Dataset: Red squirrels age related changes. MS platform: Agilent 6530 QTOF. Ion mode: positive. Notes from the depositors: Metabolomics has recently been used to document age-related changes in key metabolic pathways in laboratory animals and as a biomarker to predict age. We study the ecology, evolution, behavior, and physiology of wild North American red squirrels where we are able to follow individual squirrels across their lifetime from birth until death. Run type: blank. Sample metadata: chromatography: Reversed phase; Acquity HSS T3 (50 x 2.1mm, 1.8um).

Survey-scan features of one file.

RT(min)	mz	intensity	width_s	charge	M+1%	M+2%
3.28	118.086	4.9e3	56	1	8	23
3.34	237.158	5.1e3	7	2	31	-
3.35	144.101	4.2e3	7	-	-	-
3.39	220.118	1.8e4	5	1	14	-
3.39	242.100	1.1e4	5	-	-	-
3.43	134.059	5.0e3	8	1	13	-
3.47	248.096	5.6e3	5	-	-	-
3.49	435.695	1.0e4	4	2	51	-
3.49	261.101	6.2e3	5	1	19	-
3.50	218.043	4.2e3	5	-	-	-
3.50	196.061	4.0e3	5	-	-	-
3.51	59.050	5.2e3	6	-	-	-
3.52	176.074	3.3e3	5	-	-	-
3.53	629.268	1.9e4	6	1	32	9
3.53	315.139	1.5e4	8	2	34	-
3.53	267.170	7.5e3	7	1	16	-
3.53	306.131	3.7e3	6	2	33	-
3.53	90.055	3.1e3	4	-	-	-
3.53	231.084	3.6e3	4	-	-	-
3.54	280.129	8.4e3	8	-	-	-
3.55	169.047	8.0e3	7	-	-	-
3.55	151.039	4.4e3	8	-	-	-
3.55	130.527	4.2e3	7	-	-	-
3.56	146.117	1.5e4	6	1	11	-
3.56	261.013	1.0e4	4	1	12	34
3.56	203.052	9.7e3	6	-	-	-
3.56	100.112	5.9e3	5	1	9	-
3.56	86.097	3.9e3	10	-	-	-
3.56	110.009	3.2e3	57	-	-	-
3.56	80.948	3.0e3	5	-	-	-
3.60	217.105	1.8e4	8	-	-	-
3.60	232.173	8.0e3	9	-	-	-
3.60	61.008	3.3e3	12	-	-	-
3.63	573.300	1.2e4	4	1	31	8
3.66	195.122	4.7e3	9	-	-	-
3.66	433.164	3.4e3	8	-	-	-
3.67	399.213	5.5e3	4	1	22	47
3.67	223.107	4.3e3	8	-	-	-
3.68	144.079	5.6e3	7	-	-	-
3.68	431.170	4.5e3	8	-	-	-
3.68	133.080	4.2e3	7	-	-	-
3.68	143.070	3.5e3	8	-	-	-
3.68	159.091	1.7e4	7	1	15	36
3.68	413.179	1.4e4	6	1	25	4
3.68	146.060	1.4e4	7	-	-	-
3.68	147.060	5.8e3	7	1	14	-
3.68	118.078	3.7e3	5	-	-	-
3.69	132.084	8.8e3	5	-	-	-
3.69	130.066	5.1e3	7	-	-	-
3.69	197.129	3.3e3	6	-	-	-
3.70	243.053	1.0e4	8	1	13	42
3.70	247.128	3.3e3	15	-	-	-
3.72	528.250	4.4e3	7	1	37	-
3.75	312.131	7.2e3	7	1	22	-
3.75	384.116	3.1e3	4	-	-	-
3.78	264.629	1.1e4	5	2	27	-
3.80	166.122	3.9e3	5	-	-	-
3.85	215.096	2.0e4	5	1	16	-
3.88	197.128	3.5e3	6	-	-	-
3.89	59.050	1.1e4	6	-	-	-
3.89	117.091	3.9e3	6	-	-	-
3.90	135.102	5.4e3	5	-	-	-
3.90	219.056	4.3e3	6	-	-	-
3.94	352.181	1.1e4	4	2	46	-
3.97	404.242	4.9e3	4	1	22	-
4.00	276.137	6.5e3	5	-	-	-
4.02	295.163	3.7e3	5	2	37	-
4.04	297.156	3.9e3	6	2	27	-
4.09	118.086	4.3e3	98	-	-	-
4.11	261.150	1.5e4	5	3	41	-
4.11	391.219	1.3e4	4	2	43	-
4.11	320.174	5.3e3	5	3	48	-
4.12	255.144	3.3e3	5	3	45	-
4.15	244.154	6.4e3	7	1	19	-
4.17	197.069	3.8e3	8	1	14	-
4.18	160.133	1.4e4	5	1	11	-
4.20	188.071	1.5e4	7	1	18	-
4.20	60.081	1.4e4	7	1	5	-
4.21	269.126	3.6e3	6	-	-	-
4.24	195.113	1.1e4	5	-	-	-
4.27	314.165	9.0e3	7	2	37	-
4.28	309.682	1.3e4	5	2	37	-
4.28	627.321	1.3e4	6	1	31	7
4.29	320.855	7.9e3	4	3	50	-
4.29	202.086	4.4e3	4	-	-	-
4.32	203.054	4.1e3	5	-	-	-
4.32	139.073	3.7e3	5	-	-	-
4.34	194.117	3.3e3	20	-	-	-
4.34	355.057	3.1e3	6	1	17	-
4.37	136.073	9.1e3	5	1	12	-
4.38	114.091	1.2e4	5	1	11	-
4.39	250.065	8.2e3	5	-	-	-
4.43	211.058	1.1e4	4	-	-	-
4.44	261.145	1.9e4	5	1	15	-
4.44	193.094	6.8e3	6	-	-	-
4.46	210.044	9.1e3	9	-	-	-
4.46	73.066	7.2e3	4	-	-	-
4.46	89.060	4.5e3	5	1	14	-
4.47	135.102	1.7e4	5	-	-	-
4.48	251.071	3.3e3	9	1	20	-
4.49	175.035	6.7e3	9	1	9	-
4.49	226.017	5.9e3	8	-	-	-
4.49	215.023	3.8e3	9	-	-	-
4.49	267.043	4.1e3	9	-	-	-
4.51	158.117	1.7e4	5	1	13	-
4.51	416.863	1.0e4	6	3	77	-
4.52	225.104	8.2e3	4	-	-	-
4.53	203.054	1.2e4	5	1	10	-
4.53	471.220	3.1e3	8	-	-	-
4.58	231.170	1.1e4	7	1	14	-
4.65	267.146	3.7e3	6	2	30	-
4.66	239.643	3.7e3	5	2	33	-
4.70	248.119	7.4e3	8	-	-	-
4.71	205.793	6.2e3	4	3	42	-
4.72	132.102	4.2e3	89	-	-	-
4.72	308.185	3.4e3	4	2	40	-
4.80	333.707	1.4e4	4	2	36	-
4.82	377.223	8.4e3	4	2	51	-
4.82	251.818	7.1e3	4	3	46	-
4.84	275.110	5.2e3	5	1	14	12
4.85	364.174	1.1e4	4	3	56	-
4.85	345.851	8.9e3	4	3	58	-
4.85	269.143	8.5e3	4	2	26	-
4.85	537.775	7.5e3	4	1	28	-
4.85	325.684	6.8e3	4	2	35	-
4.85	403.206	4.9e3	4	1	20	-
4.85	516.290	3.6e3	4	1	30	-
4.85	359.511	3.4e3	4	3	58	-
4.86	369.498	3.2e3	5	3	68	-
4.88	242.061	3.7e3	9	-	-	-
4.89	267.044	4.2e3	9	1	19	27
4.89	215.024	3.2e3	10	-	-	-
4.89	210.045	8.8e3	9	1	13	-
4.89	175.034	5.4e3	9	-	-	-
4.89	158.117	3.2e3	4	-	-	-
4.90	226.017	5.6e3	10	-	-	-
4.90	251.071	3.0e3	10	-	-	-
4.91	224.029	3.9e3	8	-	-	-
4.91	283.651	3.3e3	5	2	35	-
4.92	232.151	1.7e4	4	3	39	-
4.92	347.723	4.5e3	5	2	50	-
4.93	218.019	3.7e3	7	-	-	-
4.94	381.107	5.7e3	7	1	23	-
4.94	155.014	4.5e3	8	-	-	-
4.94	162.056	3.5e3	9	-	-	-
4.94	245.093	3.3e3	6	1	21	-
4.95	239.149	8.4e3	5	1	13	-
4.95	434.217	3.1e3	8	1	31	-
4.97	412.741	1.3e4	4	2	40	-
4.99	284.140	8.2e3	4	2	35	-
4.99	183.099	5.5e3	10	-	-	-
5.02	339.202	6.7e3	4	3	62	-
5.03	440.229	3.8e3	5	1	30	-
5.05	228.063	1.8e4	5	1	23	5
5.05	146.061	6.5e3	5	-	-	-
5.05	190.050	5.7e3	9	-	-	-
5.08	174.054	4.5e3	6	-	-	-
5.09	143.033	3.3e3	8	-	-	-
5.11	158.003	4.1e3	99	-	-	-
5.13	156.102	3.3e3	5	-	-	-
5.14	178.085	4.2e3	4	-	-	-
5.18	295.129	2.1e4	11	1	17	3
5.22	84.960	1.1e4	101	-	-	-
5.22	182.985	3.8e3	49	-	-	-
5.24	172.977	6.9e3	98	-	-	-
5.27	259.087	6.4e3	4	-	-	-
5.28	192.105	4.4e3	5	-	-	-
5.29	141.088	4.9e3	5	-	-	-
5.31	351.854	4.1e3	4	3	62	-
5.33	303.075	4.0e3	5	-	-	-
5.34	152.037	6.1e3	5	2	18	-
5.34	248.093	4.3e3	5	-	-	-
5.34	245.668	1.2e4	2	2	16	-
5.39	462.263	4.0e3	3	1	29	-
5.46	93.055	8.6e3	7	1	8	-
5.48	273.077	3.4e3	7	-	-	-
5.49	120.054	1.5e4	7	-	-	-
5.49	206.059	4.8e3	8	-	-	-
5.49	138.063	1.5e4	6	-	-	-
5.49	274.083	5.8e3	6	-	-	-
5.51	182.994	3.1e3	4	-	-	-
5.54	351.862	6.3e3	4	3	58	-
5.54	268.004	1.1e4	8	1	13	7
5.54	232.993	7.0e3	14	-	-	-
5.55	293.108	4.7e3	11	-	-	-
5.59	291.153	5.9e3	4	1	22	-
5.63	265.161	1.1e4	4	1	16	-
5.64	118.087	3.9e3	285	-	-	-
5.66	414.742	1.7e4	4	2	50	-
5.67	243.138	3.3e3	6	-	-	-
5.67	293.102	3.2e3	17	-	-	-
5.72	318.194	3.8e3	7	-	-	-
5.77	315.865	7.8e3	4	3	51	-
5.77	413.145	4.9e3	13	1	19	-
5.80	312.142	5.0e3	3	3	41	-
5.80	459.726	4.0e3	4	2	43	-
5.83	351.686	9.3e3	7	2	40	-
5.93	333.118	5.4e3	4	-	-	-
5.93	334.139	3.2e3	6	-	-	-
5.95	126.978	3.1e3	11	-	-	-
